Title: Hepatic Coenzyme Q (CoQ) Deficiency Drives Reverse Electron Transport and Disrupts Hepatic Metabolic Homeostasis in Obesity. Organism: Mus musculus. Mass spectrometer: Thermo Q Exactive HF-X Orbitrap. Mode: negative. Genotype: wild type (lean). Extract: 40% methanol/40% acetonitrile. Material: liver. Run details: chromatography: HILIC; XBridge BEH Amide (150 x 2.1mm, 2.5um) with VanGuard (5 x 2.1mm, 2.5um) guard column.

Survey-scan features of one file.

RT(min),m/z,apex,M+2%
5.18,98.973,2.6e4,-
5.18,159.066,2.4e4,-
5.18,132.896,2.3e4,-
5.18,123.020,1.5e4,-
5.18,219.999,1.4e4,-
5.20,264.073,5.8e4,-
5.20,163.025,3.6e4,-
5.20,224.993,1.5e4,-
5.20,202.029,1.5e4,-
5.20,375.996,1.4e4,-
5.20,103.004,1.4e4,-
5.22,262.070,3.4e4,-
5.22,294.083,2.2e4,-
5.22,252.970,1.3e4,-
5.24,76.970,1.4e5,-
5.24,173.958,1.0e5,-
5.24,178.816,6.3e4,-
5.24,173.057,5.9e4,-
5.24,232.925,4.7e4,-
5.24,236.971,3.7e4,-
5.24,165.019,3.5e4,-
5.24,142.999,3.3e4,-
5.24,422.998,2.5e4,-
5.24,140.956,2.3e4,-
5.24,98.907,2.2e4,-
5.24,143.071,2.2e4,-
5.24,498.984,2.1e4,-
5.24,96.970,2.0e4,-
5.24,141.079,1.9e4,-
5.24,240.964,1.9e4,-
5.24,261.979,1.8e4,-
5.24,283.029,1.8e4,-
5.24,155.033,1.5e4,-
5.24,164.929,1.4e4,-
5.27,374.992,1.3e5,-
5.27,245.043,8.3e4,-
5.27,232.979,6.1e4,-
5.27,140.987,5.4e4,-
5.27,456.996,3.8e4,-
5.27,209.067,3.6e4,-
5.27,99.926,2.6e4,-
5.27,272.063,2.6e4,-
5.27,181.917,2.5e4,-
5.27,141.109,2.5e4,-
5.27,332.982,2.5e4,-
5.27,134.837,2.4e4,-
5.27,247.041,2.3e4,-
5.27,132.840,2.3e4,-
5.27,184.919,2.2e4,-
5.29,381.009,1.4e5,-
5.29,256.996,1.1e5,-
5.29,338.999,6.8e4,-
5.29,146.082,4.8e4,-
5.29,143.916,4.0e4,-
5.29,421.002,3.5e4,-
5.29,142.997,3.3e4,-
5.29,404.971,3.0e4,-
5.29,157.871,3.0e4,-
5.29,216.945,2.5e4,-
5.29,158.119,2.1e4,-
5.29,414.985,2.1e4,-
5.29,280.957,1.7e4,-
5.29,100.986,1.5e4,-
5.29,144.976,1.5e4,-
5.29,334.978,1.5e4,-
5.29,234.921,1.4e4,-
5.31,181.010,8.3e4,-
5.31,117.929,6.5e4,-
5.31,176.818,4.7e4,-
5.31,463.012,4.4e4,-
5.31,322.968,3.8e4,-
5.31,116.973,3.8e4,-
5.31,195.906,3.7e4,-
5.31,286.974,3.4e4,-
5.31,236.953,2.8e4,-
5.31,486.974,2.4e4,-
5.31,340.994,2.1e4,-
5.31,362.960,2.1e4,-
5.31,217.063,1.9e4,-
5.31,416.981,1.9e4,-
5.31,146.966,1.5e4,-
5.31,192.912,1.4e4,-
5.33,235.974,9.7e4,-
5.33,204.971,4.8e4,-
5.33,196.902,2.9e4,-
5.33,272.883,2.3e4,-
5.33,175.996,2.1e4,-
5.33,270.943,1.9e4,-
5.33,352.946,1.4e4,-
5.33,118.927,1.4e4,-
5.33,118.970,1.4e4,-
5.36,176.949,1.0e5,-
5.36,102.056,3.7e4,-
5.36,128.072,3.5e4,-
5.36,158.993,2.4e4,-
5.36,180.813,2.1e4,-
5.36,184.059,1.9e4,-
5.38,158.910,1.5e5,-
5.38,356.064,4.1e4,-
5.38,438.067,2.6e4,-
5.38,362.081,1.9e4,-
5.40,105.019,9.1e4,-
5.40,274.061,7.5e4,-
5.40,141.047,4.5e4,-
5.40,159.887,3.6e4,-
5.40,280.078,3.5e4,-
5.40,279.233,2.8e4,-
5.40,114.902,2.4e4,-
5.40,215.968,2.0e4,-
5.40,304.901,1.5e4,-
5.42,232.764,1.6e5,-
5.42,156.997,1.4e5,-
5.42,230.766,1.3e5,-
5.42,234.762,1.2e5,-
5.42,114.920,1.1e5,-
5.42,84.009,9.5e4,-
5.42,276.955,9.4e4,-
5.42,219.007,7.6e4,-
5.42,278.952,5.9e4,-
5.42,116.918,5.0e4,-
5.42,304.071,4.8e4,-
5.42,217.037,4.6e4,-
5.42,236.759,3.9e4,-
5.42,320.988,3.9e4,-
5.42,213.971,3.7e4,-
5.42,139.916,2.6e4,-
5.42,128.918,2.1e4,-
5.42,141.078,2.1e4,-
5.42,196.025,1.8e4,-
5.42,302.999,1.8e4,-
5.42,186.077,1.6e4,-
5.42,252.066,1.4e4,-
5.42,131.072,1.4e4,-
5.42,215.090,1.3e4,-
5.42,186.923,1.3e4,-
5.45,153.017,1.0e5,-
5.45,160.908,9.9e4,-
5.45,137.918,7.7e4,-
5.45,367.136,5.6e4,-
5.45,195.051,4.0e4,-
5.45,140.925,3.5e4,-
5.45,178.925,3.0e4,-
5.45,134.895,2.7e4,-
5.45,217.048,2.2e4,-
5.45,134.780,2.2e4,-
5.45,179.187,2.0e4,-
5.45,205.833,1.4e4,-
5.47,293.972,4.3e4,-
5.47,140.987,4.0e4,-
5.47,295.969,3.2e4,-
5.47,107.035,2.7e4,-
5.47,145.062,2.3e4,-
5.47,134.837,2.1e4,-
5.49,252.945,4.3e4,-
5.49,175.073,2.1e4,-
5.49,280.950,1.4e4,-
5.51,114.921,1.6e5,-
5.51,72.993,1.1e5,-
5.51,513.665,9.7e4,-
5.51,83.014,8.6e4,-
5.51,99.009,7.6e4,-
5.51,165.041,4.2e4,-
5.51,141.047,4.1e4,-
5.51,501.666,3.9e4,-
5.51,187.098,3.7e4,-
5.51,201.038,3.4e4,-
5.51,403.084,3.3e4,-
5.51,221.012,2.9e4,-
5.51,117.019,2.8e4,-
5.51,287.052,2.7e4,-
5.51,224.023,2.7e4,-
5.51,112.017,2.3e4,-
5.51,343.062,2.2e4,-
5.51,281.070,2.2e4,-
5.51,243.049,2.0e4,-
5.51,311.006,1.7e4,-
5.51,205.053,1.6e4,-
5.51,111.020,1.5e4,-
5.51,314.971,1.4e4,-
5.51,204.968,1.3e4,-
5.53,225.796,1.4e5,-
5.53,401.076,1.4e5,-
5.53,321.080,1.3e5,-
5.53,125.025,1.3e5,-
5.53,191.020,8.3e4,-
5.53,75.009,7.9e4,-
5.53,383.065,7.5e4,-
5.53,261.059,7.4e4,-
5.53,147.030,6.1e4,-
5.53,269.088,6.0e4,-
5.53,337.046,5.0e4,-
5.53,419.049,4.7e4,-
5.53,97.030,3.8e4,-
5.53,227.794,3.7e4,-
5.53,501.052,3.1e4,-
5.53,299.098,3.1e4,-
5.53,277.024,3.0e4,-
5.53,99.045,2.7e4,-
5.53,424.032,2.6e4,-
5.53,225.062,2.4e4,-
5.53,111.009,2.3e4,-
5.53,188.972,2.2e4,-
5.53,254.943,2.2e4,-
5.53,219.034,2.2e4,-
5.53,441.123,2.1e4,-
5.53,135.058,2.0e4,-
5.53,441.031,1.7e4,-
5.53,171.028,1.7e4,-
5.53,203.835,1.6e4,-
5.53,173.082,1.5e4,-
5.53,171.067,1.4e4,-
5.53,232.928,1.3e4,-
5.56,115.040,6.7e4,-
5.56,127.001,5.6e4,-
5.56,103.040,5.5e4,-
5.56,140.986,4.2e4,-
5.56,229.003,4.1e4,-
5.56,547.168,3.3e4,-
5.56,112.986,3.3e4,-
5.56,300.999,3.2e4,-
5.56,495.035,2.5e4,-
5.56,160.977,1.7e4,-
5.56,113.003,1.6e4,-
5.56,71.003,1.5e4,-
5.56,178.970,1.5e4,-
5.58,220.996,1.6e5,-
5.58,315.093,1.2e5,-
5.58,221.067,6.8e4,-
5.58,300.010,5.4e4,-
5.58,311.110,4.9e4,-
5.58,179.013,4.2e4,-
5.58,202.988,3.9e4,-
5.58,129.056,3.7e4,-
5.58,500.657,3.0e4,-
5.58,235.020,2.6e4,-
5.58,410.988,2.5e4,-
5.58,253.057,2.0e4,-
5.58,157.916,1.9e4,-
5.58,402.991,1.8e4,-
5.58,157.051,1.8e4,-
5.60,305.023,1.4e5,-
5.60,294.120,8.3e4,-
5.60,141.048,4.6e4,-
5.60,387.026,4.1e4,-
5.60,88.041,3.1e4,-
5.60,131.046,2.9e4,-
5.60,216.099,2.0e4,-
5.60,133.014,2.0e4,-
5.60,139.915,1.9e4,-
5.60,411.123,1.9e4,-
5.60,180.942,1.8e4,-
5.62,140.925,3.6e4,-
5.62,272.045,3.2e4,-
5.62,278.062,1.6e4,-
5.62,216.827,1.5e4,-
5.64,196.059,9.2e4,-
5.64,141.109,2.9e4,-
5.64,354.049,2.0e4,-
5.66,158.939,5.2e4,-
5.66,173.057,5.2e4,-
5.66,263.013,4.1e4,-
5.66,165.019,3.5e4,-
5.66,226.997,1.5e4,-
5.66,115.004,1.4e4,-
5.69,126.905,3.0e4,-
5.69,116.935,1.9e4,-
5.69,190.990,1.8e4,-
5.72,228.081,1.1e5,-
5.72,98.007,1.0e5,-
5.72,76.970,9.7e4,-
5.72,310.085,2.4e4,-
5.72,272.993,2.1e4,-
5.72,177.949,1.5e4,-
5.74,154.948,1.6e5,-
5.74,173.958,6.1e4,-
5.74,114.936,5.7e4,-
5.74,232.925,3.7e4,-
5.74,208.935,3.1e4,-
5.74,234.921,2.5e4,-
5.74,140.956,1.7e4,-
5.74,96.970,1.6e4,-
5.76,127.897,1.2e5,-
5.76,140.987,5.2e4,-
5.76,158.993,5.1e4,-
5.76,232.979,4.2e4,-
5.76,196.902,4.0e4,-
5.76,146.909,3.1e4,-
5.76,95.980,2.9e4,-
5.76,270.943,2.9e4,-
5.76,114.934,2.8e4,-
5.76,272.883,2.8e4,-
5.76,408.091,2.0e4,-
5.76,382.013,1.7e4,-
5.76,100.968,1.6e4,-
5.76,414.985,1.6e4,-
5.76,162.960,1.4e4,-
5.76,148.907,1.3e4,-
5.78,256.996,1.1e5,-
5.78,181.010,9.7e4,-
5.78,246.981,9.2e4,-
5.78,338.999,7.8e4,-
5.78,204.971,7.1e4,-
5.78,132.982,5.7e4,-
5.78,78.966,5.7e4,-
5.78,195.906,5.5e4,9
5.78,196.995,5.4e4,-
5.78,116.973,5.0e4,-
5.78,236.953,4.8e4,-
5.78,99.972,4.8e4,-
5.78,328.985,4.7e4,-
5.78,322.968,4.4e4,-
5.78,286.974,4.1e4,-
5.78,345.016,3.7e4,-
5.78,404.971,3.5e4,-
5.78,421.002,3.3e4,-
5.78,100.969,3.3e4,-
5.78,236.916,3.1e4,-
5.78,362.960,2.5e4,-
5.78,238.912,2.2e4,-
5.78,156.943,2.2e4,-
5.78,240.964,2.0e4,-
5.78,192.912,2.0e4,-
5.78,368.977,1.9e4,-
5.78,254.961,1.9e4,-
5.78,444.963,1.7e4,-
5.78,498.984,1.6e4,-
5.78,155.947,1.6e4,-
5.78,212.835,1.5e4,-
5.78,428.932,1.5e4,-
5.78,188.940,1.5e4,-
5.78,118.970,1.5e4,-
5.78,280.957,1.5e4,-
5.78,118.927,1.4e4,-
5.81,155.874,1.2e5,-
5.81,178.945,9.2e4,-
5.81,112.923,8.9e4,-
5.81,247.843,8.0e4,-
5.81,245.845,7.7e4,-
5.81,176.984,2.8e4,-
5.81,269.890,2.6e4,-
5.81,143.916,2.3e4,-
5.81,158.909,2.0e4,-
5.81,217.063,1.5e4,-
5.83,156.912,1.4e5,-
5.83,142.996,4.4e4,-
5.83,262.955,3.5e4,-
5.83,144.975,2.7e4,-
5.86,102.056,1.5e5,-
5.86,124.010,1.3e5,-
5.86,140.029,1.3e5,-
5.86,105.955,8.8e4,-
5.86,184.019,7.5e4,-
5.86,243.092,7.3e4,-
5.86,140.005,2.7e4,-
5.86,134.047,1.5e4,-
5.89,294.961,5.0e4,-
5.89,200.033,4.7e4,-
5.89,494.960,2.6e4,-
5.89,281.996,2.2e4,-
5.91,454.918,1.4e5,-
5.91,550.879,1.3e5,-
5.91,142.975,1.3e5,-
5.91,784.790,1.3e5,-
5.91,648.855,1.3e5,-
5.91,356.941,1.2e5,-
5.91,608.911,1.2e5,-
5.91,452.902,1.2e5,-
5.91,552.894,1.1e5,-
5.91,158.970,1.0e5,-
5.91,588.834,9.6e4,-
5.91,508.886,9.0e4,-
5.91,728.880,8.8e4,-
5.91,882.769,8.8e4,-
5.91,171.007,8.3e4,-
5.91,114.980,8.3e4,-
5.91,160.993,6.6e4,-
5.91,706.890,6.0e4,-
5.91,490.857,5.3e4,-
5.91,552.876,5.2e4,-
5.91,884.768,4.9e4,-
5.91,590.832,4.7e4,-
5.91,490.915,4.7e4,-
5.91,826.859,4.1e4,-
5.91,341.069,3.9e4,-
5.91,354.925,3.7e4,-
5.91,338.929,3.5e4,-
5.91,159.025,3.0e4,-
5.91,468.923,2.9e4,-
5.91,157.262,2.7e4,-
5.91,768.817,2.7e4,-
5.91,156.721,2.6e4,-
5.91,370.947,2.6e4,-
5.91,770.815,2.6e4,-
5.91,454.900,2.3e4,-
5.91,866.794,2.3e4,-
5.91,572.860,2.3e4,-
5.91,690.809,2.2e4,-
5.91,592.937,2.1e4,-
5.91,439.046,1.9e4,-
5.91,296.901,1.8e4,-
